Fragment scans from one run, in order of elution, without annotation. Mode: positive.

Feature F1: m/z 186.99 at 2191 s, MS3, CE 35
<peaks>
70.8261,0.08
138.7145,0.02
151.0273,0.40
156.9342,1.00
169.0493,0.62
</peaks>

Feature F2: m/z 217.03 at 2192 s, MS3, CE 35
<peaks>
144.0858,0.29
145.1215,1.00
171.0200,0.04
173.1499,0.03
</peaks>

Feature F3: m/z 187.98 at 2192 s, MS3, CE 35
<peaks>
142.0561,0.12
159.9690,0.03
170.0007,1.00
</peaks>

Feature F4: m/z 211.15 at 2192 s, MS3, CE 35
<peaks>
165.0009,0.35
179.0858,1.00
193.1208,0.49
</peaks>

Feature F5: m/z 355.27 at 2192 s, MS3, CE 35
<peaks>
211.3929,0.33
215.2953,0.05
219.1005,0.03
253.2513,0.06
265.3829,0.12
283.2982,0.05
325.3020,1.00
337.1255,0.53
</peaks>

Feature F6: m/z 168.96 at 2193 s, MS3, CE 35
<peaks>
85.0018,0.15
110.6587,0.61
123.2546,0.33
126.0801,0.08
126.9843,0.38
133.0038,0.14
141.2481,0.33
151.0378,1.00
</peaks>

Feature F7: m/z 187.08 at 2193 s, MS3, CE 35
<peaks>
119.2063,0.04
122.9267,0.08
125.9765,0.10
126.9197,0.24
139.0860,0.16
151.2239,0.23
156.9566,0.09
158.9901,0.60
169.0741,1.00
</peaks>

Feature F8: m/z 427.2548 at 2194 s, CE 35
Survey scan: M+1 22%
<peaks>
181.0746,0.05
199.1381,0.04
229.1427,0.09
265.8820,0.03
294.0903,0.72
312.1385,1.00
409.2419,0.03
</peaks>

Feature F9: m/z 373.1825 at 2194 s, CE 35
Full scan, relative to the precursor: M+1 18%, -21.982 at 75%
<peaks>
195.0310,0.03
201.0562,0.04
211.1315,1.00
212.1380,0.06
253.2451,0.05
283.1270,0.29
313.3251,0.11
325.3564,0.05
326.8792,0.03
355.3062,0.47
356.3218,0.03
</peaks>

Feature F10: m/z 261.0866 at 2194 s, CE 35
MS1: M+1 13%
<peaks>
145.0763,0.10
188.0696,0.30
216.9684,1.00
243.0694,0.04
</peaks>

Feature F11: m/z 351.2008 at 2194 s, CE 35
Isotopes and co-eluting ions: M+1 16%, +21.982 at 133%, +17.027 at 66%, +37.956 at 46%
<peaks>
171.0601,0.11
171.8201,0.06
188.8461,0.39
189.9472,0.32
232.0466,0.06
260.9609,0.12
268.0746,0.04
277.9211,0.04
284.9958,0.07
291.1388,0.15
298.2860,0.05
307.1749,0.15
308.3416,0.08
315.9379,0.40
323.0683,0.27
333.2104,1.00
334.1095,0.23
339.0074,0.16
</peaks>

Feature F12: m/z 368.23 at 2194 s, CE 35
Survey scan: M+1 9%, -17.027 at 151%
<peaks>
178.9151,0.07
206.1884,0.12
216.1857,0.05
224.7999,0.13
278.1025,0.11
296.8849,0.17
308.1347,0.15
319.2533,0.13
320.2706,0.21
326.3318,0.06
332.1522,0.12
333.0223,0.21
338.2198,0.10
346.1700,0.08
350.1733,1.00
351.0215,0.90
354.6888,0.16
358.9048,0.21
</peaks>

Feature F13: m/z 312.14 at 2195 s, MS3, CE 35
<peaks>
268.3997,0.03
294.1739,1.00
</peaks>

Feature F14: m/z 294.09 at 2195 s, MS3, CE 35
<peaks>
86.0121,0.15
181.0045,1.00
249.0912,0.05
264.7272,0.06
265.9331,0.37
</peaks>

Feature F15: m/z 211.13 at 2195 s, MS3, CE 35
<peaks>
179.0499,1.00
</peaks>

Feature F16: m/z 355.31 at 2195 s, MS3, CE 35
<peaks>
193.3394,0.09
209.0699,0.07
211.2007,0.16
228.9797,0.06
253.1266,0.06
265.2256,0.04
276.9239,0.11
281.9328,0.10
283.1699,0.04
293.1804,0.09
325.2098,1.00
337.2075,0.87
</peaks>

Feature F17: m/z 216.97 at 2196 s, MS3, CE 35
<peaks>
144.0437,0.21
145.0628,1.00
171.1536,0.06
173.1103,0.04
</peaks>

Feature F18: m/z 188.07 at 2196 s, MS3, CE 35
<peaks>
141.9843,0.12
160.2529,0.04
170.0341,1.00
</peaks>

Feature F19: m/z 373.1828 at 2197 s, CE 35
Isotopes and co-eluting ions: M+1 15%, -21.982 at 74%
<peaks>
201.0108,0.05
211.1571,1.00
283.1914,0.45
313.2311,0.13
325.1670,0.04
355.3117,0.37
364.0632,0.06
</peaks>

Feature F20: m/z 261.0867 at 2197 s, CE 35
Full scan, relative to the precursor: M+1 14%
<peaks>
145.0961,0.10
188.0152,0.40
200.0656,0.02
217.0493,1.00
242.9138,0.03
</peaks>

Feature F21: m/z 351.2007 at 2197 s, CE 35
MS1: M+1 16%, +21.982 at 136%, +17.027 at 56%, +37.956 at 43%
<peaks>
141.1507,0.06
153.1675,0.03
171.1398,0.21
189.0280,0.43
189.9924,0.20
224.1833,0.04
246.7734,0.03
261.1787,0.09
271.1694,0.04
277.0984,0.06
294.2776,0.05
305.0577,0.04
307.1243,0.03
315.1110,0.11
316.0629,0.11
323.1877,0.07
333.0359,1.00
334.2870,0.11
</peaks>

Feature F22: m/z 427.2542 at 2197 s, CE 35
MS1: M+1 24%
<peaks>
181.0667,0.05
199.0354,0.03
229.1555,0.11
294.1725,0.75
312.1880,1.00
409.0892,0.06
</peaks>

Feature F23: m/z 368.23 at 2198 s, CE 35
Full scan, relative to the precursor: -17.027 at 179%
<peaks>
180.8040,0.04
188.8915,0.08
189.9572,0.04
232.0136,0.09
269.9897,0.03
278.0966,0.31
289.9158,0.05
307.3724,0.10
308.3494,0.04
319.1033,0.05
321.9941,0.05
327.3218,0.09
332.2471,0.19
332.9340,0.05
336.7535,0.07
350.1851,1.00
351.1735,0.45
359.1361,0.19
</peaks>

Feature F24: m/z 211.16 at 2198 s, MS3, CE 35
<peaks>
141.0576,0.04
179.0464,1.00
193.0253,0.06
</peaks>

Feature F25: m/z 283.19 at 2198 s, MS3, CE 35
<peaks>
193.0150,0.10
195.0936,0.17
202.2414,0.09
211.2031,1.00
238.1465,0.03
253.1403,0.07
274.1711,0.28
</peaks>

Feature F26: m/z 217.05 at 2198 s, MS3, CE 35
<peaks>
144.0763,0.22
145.0437,1.00
171.0963,0.03
173.1156,0.05
</peaks>

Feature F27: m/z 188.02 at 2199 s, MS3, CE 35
<peaks>
142.0358,0.09
160.0513,0.03
169.9645,1.00
</peaks>

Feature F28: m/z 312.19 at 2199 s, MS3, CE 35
<peaks>
265.6792,0.03
294.0771,1.00
</peaks>

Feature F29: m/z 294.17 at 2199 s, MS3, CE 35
<peaks>
85.9871,0.08
181.0246,1.00
265.8617,0.17
</peaks>

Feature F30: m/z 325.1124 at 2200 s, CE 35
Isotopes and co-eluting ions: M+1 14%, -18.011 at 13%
<peaks>
127.0181,0.04
144.8100,0.06
162.8465,0.11
199.0520,0.05
212.0311,0.02
216.9736,0.02
224.8073,0.03
252.9668,0.05
259.1730,0.05
268.1865,0.48
269.2339,0.24
270.9092,0.26
288.2620,0.15
288.9248,1.00
306.9260,0.12
</peaks>

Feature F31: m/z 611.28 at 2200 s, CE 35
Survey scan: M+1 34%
<peaks>
188.9299,0.27
217.1770,0.23
261.0494,0.77
350.7515,0.53
449.0208,0.39
520.5633,0.30
527.0663,0.23
550.3184,0.18
553.0120,0.18
567.0521,0.40
569.9263,0.20
571.6613,0.21
575.3822,0.21
586.1824,0.18
589.6531,0.21
590.3006,0.43
592.6685,1.00
593.3824,0.38
</peaks>

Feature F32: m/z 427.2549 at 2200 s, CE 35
<peaks>
181.0897,0.08
229.1595,0.13
268.2777,0.03
294.0954,0.68
312.1450,1.00
385.9904,0.03
391.3493,0.02
409.2140,0.15
</peaks>

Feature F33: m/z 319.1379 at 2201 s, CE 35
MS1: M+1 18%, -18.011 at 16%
<peaks>
96.9466,0.03
109.0410,0.05
126.9721,0.17
129.1158,0.02
139.1288,0.02
144.1473,0.03
157.0467,0.65
174.8931,0.46
236.7842,0.03
240.9878,0.05
247.1333,0.03
251.1234,0.04
265.1381,0.13
273.0759,0.04
283.1026,0.34
292.2405,0.03
301.1403,1.00
302.1602,0.06
</peaks>

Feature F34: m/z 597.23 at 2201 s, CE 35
<peaks>
188.0793,0.23
244.9566,0.16
246.1606,0.12
261.0235,1.00
326.2939,0.19
384.3857,0.22
385.3008,0.12
402.4617,0.12
411.3684,0.11
435.3029,0.15
453.2579,0.17
507.5087,0.12
513.3373,0.31
515.5995,0.19
518.4675,0.11
561.5961,0.17
578.3564,0.91
579.4467,0.34
</peaks>

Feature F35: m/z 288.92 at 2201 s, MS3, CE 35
<peaks>
144.9275,0.51
151.1933,0.36
162.4414,0.84
164.8045,0.26
195.1386,0.84
202.9467,0.89
210.7352,1.00
211.3833,0.29
222.4715,0.22
252.9519,0.55
271.0566,0.88
</peaks>

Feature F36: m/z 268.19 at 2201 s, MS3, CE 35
<peaks>
196.1078,0.02
212.1304,1.00
213.2509,0.03
252.1806,0.07
</peaks>

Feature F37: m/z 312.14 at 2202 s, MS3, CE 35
<peaks>
265.6825,0.02
294.1471,1.00
</peaks>

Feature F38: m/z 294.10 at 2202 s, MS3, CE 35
<peaks>
85.9813,0.19
181.0488,1.00
264.1266,0.04
265.8227,0.43
</peaks>

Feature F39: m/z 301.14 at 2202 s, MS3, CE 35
<peaks>
127.1025,0.41
157.1816,0.83
208.0611,0.25
227.3506,1.00
252.8958,0.39
265.2316,0.47
283.1931,0.77
</peaks>

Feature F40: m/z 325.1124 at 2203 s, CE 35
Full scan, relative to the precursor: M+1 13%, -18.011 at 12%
<peaks>
126.9518,0.09
145.0265,0.05
199.1095,0.03
213.0142,0.05
217.0128,0.04
229.2350,0.03
240.9263,0.03
247.0929,0.03
252.8669,0.07
257.8436,0.08
258.8409,0.19
264.9081,0.06
268.1333,0.42
269.3047,0.43
271.1071,0.37
278.9692,0.05
289.0450,1.00
307.2085,0.25
</peaks>

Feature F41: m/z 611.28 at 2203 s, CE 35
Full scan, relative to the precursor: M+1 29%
<peaks>
261.3106,0.30
383.1798,0.07
429.3217,0.45
430.9305,0.12
453.2986,0.18
465.0511,0.07
497.2946,0.10
520.4467,0.07
529.2325,0.30
551.3527,0.31
561.6987,0.48
566.9523,0.08
568.8171,0.40
576.2913,0.22
589.2501,0.16
593.4049,1.00
</peaks>

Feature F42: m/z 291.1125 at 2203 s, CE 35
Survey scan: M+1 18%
<peaks>
146.0423,1.00
273.2102,0.06
281.7065,0.03
</peaks>

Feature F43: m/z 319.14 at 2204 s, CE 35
<peaks>
97.0104,0.04
126.9729,0.18
146.0329,0.03
156.8876,0.84
174.8374,0.59
188.0363,0.04
190.9558,0.03
240.9112,0.04
247.2563,0.03
252.8179,0.13
257.1802,0.03
259.1032,0.03
264.9689,0.23
273.2244,0.04
283.1062,0.35
290.9150,0.04
301.1877,1.00
302.2130,0.08
</peaks>

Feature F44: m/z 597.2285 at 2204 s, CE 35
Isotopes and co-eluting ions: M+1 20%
<peaks>
188.0034,0.11
216.8870,0.16
261.1309,1.00
263.9252,0.05
347.0244,0.13
366.3441,0.07
375.0022,0.06
416.1245,0.08
477.5432,0.07
506.7044,0.10
510.1523,0.05
515.8773,0.07
519.1961,0.05
523.1346,0.10
533.9017,0.12
552.8210,0.16
578.5889,0.20
579.3415,0.38
</peaks>

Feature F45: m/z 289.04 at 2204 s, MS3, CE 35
<peaks>
127.1631,0.10
144.8959,0.34
151.0437,0.12
163.1237,0.10
222.8282,0.49
225.3231,0.08
247.0787,0.08
253.0067,0.73
271.1885,1.00
</peaks>

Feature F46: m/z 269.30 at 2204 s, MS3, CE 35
<peaks>
120.9497,0.03
185.2247,0.02
211.9589,0.20
213.1327,1.00
253.1837,0.10
</peaks>

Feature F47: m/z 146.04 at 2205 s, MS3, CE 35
<peaks>
105.7911,1.00
</peaks>

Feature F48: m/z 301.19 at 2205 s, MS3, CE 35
<peaks>
157.1198,0.36
197.0052,0.26
202.4090,0.28
241.2420,0.23
253.4301,0.75
255.0178,1.00
</peaks>

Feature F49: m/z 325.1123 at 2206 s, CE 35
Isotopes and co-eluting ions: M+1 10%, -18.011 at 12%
<peaks>
127.0007,0.02
144.8572,0.09
162.8020,0.13
211.1091,0.03
216.8866,0.03
223.0098,0.04
240.7698,0.03
247.1437,0.03
253.0577,0.16
258.7692,0.15
268.1669,0.24
269.1100,0.43
271.0220,0.23
278.8939,0.02
286.0731,0.03
286.6870,0.03
288.9890,1.00
307.0540,0.18
</peaks>

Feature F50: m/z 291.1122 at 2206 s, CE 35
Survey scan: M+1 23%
<peaks>
146.0883,1.00
200.1219,0.10
200.7642,0.04
255.2348,0.02
272.9572,0.06
274.2678,0.02
281.9245,0.07
282.8315,0.10
</peaks>

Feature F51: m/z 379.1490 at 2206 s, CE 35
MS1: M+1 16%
<peaks>
333.1638,0.04
361.1565,1.00
</peaks>

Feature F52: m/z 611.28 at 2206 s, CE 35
<peaks>
261.1158,0.55
297.1880,0.29
323.9472,0.25
350.7177,0.16
478.2339,0.26
520.8571,0.62
527.0562,0.17
529.9129,0.52
540.0901,0.21
551.2911,0.42
557.1763,0.38
574.8521,0.32
575.5295,0.25
581.2371,0.20
592.3459,0.65
593.1879,1.00
594.0679,0.54
597.3150,0.38
</peaks>

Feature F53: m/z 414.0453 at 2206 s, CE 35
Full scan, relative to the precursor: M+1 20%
<peaks>
234.9860,0.02
263.0911,0.02
267.0846,0.10
288.1406,0.03
294.1405,0.11
307.0620,0.02
324.0560,1.00
330.3579,0.03
341.0314,0.04
352.1384,0.02
370.3501,0.02
378.1426,0.08
395.2079,0.15
396.2247,0.38
397.4484,0.03
404.7032,0.04
405.3458,0.07
</peaks>

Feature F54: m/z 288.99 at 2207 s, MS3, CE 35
<peaks>
127.0117,0.11
135.0438,0.07
144.9342,0.06
171.1787,0.14
199.0670,0.09
210.9207,0.07
229.3315,0.07
230.1070,0.13
240.1631,0.09
271.1400,1.00
</peaks>

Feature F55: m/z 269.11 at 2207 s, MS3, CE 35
<peaks>
212.0887,0.34
213.1982,1.00
253.1694,0.07
</peaks>

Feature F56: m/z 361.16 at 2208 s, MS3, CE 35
<peaks>
143.9921,0.30
146.0851,0.06
215.9409,0.08
217.1684,0.10
218.0800,0.07
228.3656,0.06
229.2010,0.36
241.2301,0.12
257.1387,0.08
270.5956,0.13
271.2399,0.81
283.0445,0.08
295.1292,0.05
315.0654,0.21
317.1555,0.52
325.1529,0.17
333.2264,1.00
343.2705,0.83
</peaks>

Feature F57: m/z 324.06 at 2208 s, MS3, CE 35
<peaks>
183.7116,0.15
186.1763,0.07
198.2534,0.04
212.1887,0.06
228.0428,0.11
233.9018,0.62
240.1331,0.11
251.8762,0.13
264.0021,0.04
269.9134,0.34
287.9733,1.00
306.0338,0.62
</peaks>

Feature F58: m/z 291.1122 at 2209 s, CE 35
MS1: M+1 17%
<peaks>
145.9802,1.00
201.1855,0.04
213.1301,0.03
273.1118,0.06
274.2054,0.03
282.8509,0.02
</peaks>

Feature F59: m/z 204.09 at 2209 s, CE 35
<peaks>
83.9829,0.02
95.9584,0.18
96.8610,0.02
113.9834,0.63
125.9729,0.22
127.0008,0.03
137.9906,0.27
144.0074,0.08
145.0210,0.04
149.8909,0.09
156.0213,0.18
162.1632,0.03
167.9137,1.00
185.9829,0.42
</peaks>

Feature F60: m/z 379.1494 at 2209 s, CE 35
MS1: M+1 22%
<peaks>
361.1830,1.00
</peaks>

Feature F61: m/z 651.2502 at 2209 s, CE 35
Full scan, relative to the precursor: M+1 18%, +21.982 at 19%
<peaks>
216.9823,0.11
264.7733,0.09
308.6846,0.09
338.0106,0.13
351.2838,0.15
406.1847,0.25
453.2716,0.35
479.2928,0.19
489.1426,1.00
591.5930,0.28
597.2410,0.13
620.7654,0.36
623.2659,0.20
632.5191,0.16
633.2900,0.57
636.1165,0.17
639.8080,0.14
641.9608,0.13
</peaks>

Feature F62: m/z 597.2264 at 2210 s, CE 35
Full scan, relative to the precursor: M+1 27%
<peaks>
217.1115,0.37
246.2041,0.09
260.9858,1.00
293.8049,0.11
362.3852,0.12
385.2446,0.14
415.0511,0.09
431.9322,0.17
434.5156,0.20
437.0964,0.12
477.4945,0.13
508.8033,0.11
537.1767,0.16
560.4078,0.13
578.4377,0.19
579.2119,0.73
587.7985,0.21
589.0639,0.13
</peaks>

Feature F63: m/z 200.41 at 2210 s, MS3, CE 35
<peaks>
146.5496,0.13
155.5361,0.93
161.2880,0.05
170.3803,0.34
173.0602,0.12
182.0544,0.14
191.4260,1.00
</peaks>

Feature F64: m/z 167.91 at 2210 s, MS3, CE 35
<peaks>
70.2911,0.02
109.9438,1.00
122.0121,0.07
124.1360,0.08
125.9959,0.70
127.0216,0.07
137.9600,0.22
139.9730,0.03
150.0036,0.57
</peaks>

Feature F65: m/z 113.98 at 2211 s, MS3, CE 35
<peaks>
95.9633,1.00
</peaks>

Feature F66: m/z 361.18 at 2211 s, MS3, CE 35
<peaks>
144.0437,0.47
146.1451,0.05
205.1054,0.04
216.2391,0.08
217.1305,0.09
218.1831,0.04
228.1491,0.05
229.1964,0.36
241.1605,0.10
257.1057,0.06
271.1832,0.89
288.1859,0.05
307.2934,0.09
315.2175,0.25
317.1814,0.56
325.1752,0.34
333.2500,0.97
343.2088,1.00
</peaks>

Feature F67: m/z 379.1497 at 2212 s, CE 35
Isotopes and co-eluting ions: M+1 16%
<peaks>
333.2241,0.02
361.1314,1.00
</peaks>

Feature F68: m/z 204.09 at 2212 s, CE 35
<peaks>
95.9632,0.21
113.9916,0.66
125.9775,0.22
126.9138,0.05
137.9233,0.32
143.9370,0.13
150.0058,0.09
156.0289,0.24
167.9816,1.00
185.9861,0.40
</peaks>

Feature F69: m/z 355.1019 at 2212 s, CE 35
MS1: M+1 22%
<peaks>
145.0595,0.02
162.9237,1.00
320.1687,0.03
337.1609,0.06
</peaks>

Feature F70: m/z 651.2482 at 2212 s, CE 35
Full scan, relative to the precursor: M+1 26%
<peaks>
309.2112,0.33
327.3467,0.12
345.4180,0.17
420.2379,0.12
453.1525,0.10
471.0840,0.22
489.1741,1.00
525.7946,0.13
537.6487,0.32
567.1159,0.22
568.4089,0.18
579.0576,0.26
606.2481,0.28
608.8862,0.10
615.1647,0.27
633.0117,0.41
633.6768,0.15
642.4348,0.25
</peaks>

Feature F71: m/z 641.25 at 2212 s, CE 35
<peaks>
217.1617,0.20
261.1279,1.00
327.3277,0.14
345.2102,0.15
363.1529,0.06
461.4119,0.11
488.9097,0.10
499.9215,0.08
523.0401,0.06
524.4070,0.06
551.1151,0.12
558.6842,0.06
581.5366,0.09
587.4412,0.08
604.8312,0.09
605.8384,0.08
623.3920,0.29
629.3832,0.18
</peaks>

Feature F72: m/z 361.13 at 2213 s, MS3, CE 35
<peaks>
144.0519,0.44
202.1857,0.05
215.1200,0.08
216.0838,0.06
217.1627,0.10
218.0286,0.06
229.1180,0.29
241.1805,0.12
271.1205,0.83
279.2621,0.04
299.3111,0.05
307.0967,0.10
313.2238,0.06
315.1333,0.19
317.1599,0.58
325.2070,0.23
333.2787,0.89
343.2568,1.00
</peaks>

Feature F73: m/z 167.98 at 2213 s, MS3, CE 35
<peaks>
84.8260,0.03
98.0639,0.08
109.9948,1.00
122.0719,0.10
123.9658,0.03
125.0043,0.05
125.9933,0.86
126.8891,0.29
138.0140,0.28
150.0143,0.76
</peaks>

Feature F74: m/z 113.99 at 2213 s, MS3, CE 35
<peaks>
95.8690,1.00
107.2383,0.04
</peaks>

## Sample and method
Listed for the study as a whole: food metagenome, blank sample
Acquired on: LTQ-FT (Thermo Fisher Scientific)
Run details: food: Honey; organism: food metagenome
Study: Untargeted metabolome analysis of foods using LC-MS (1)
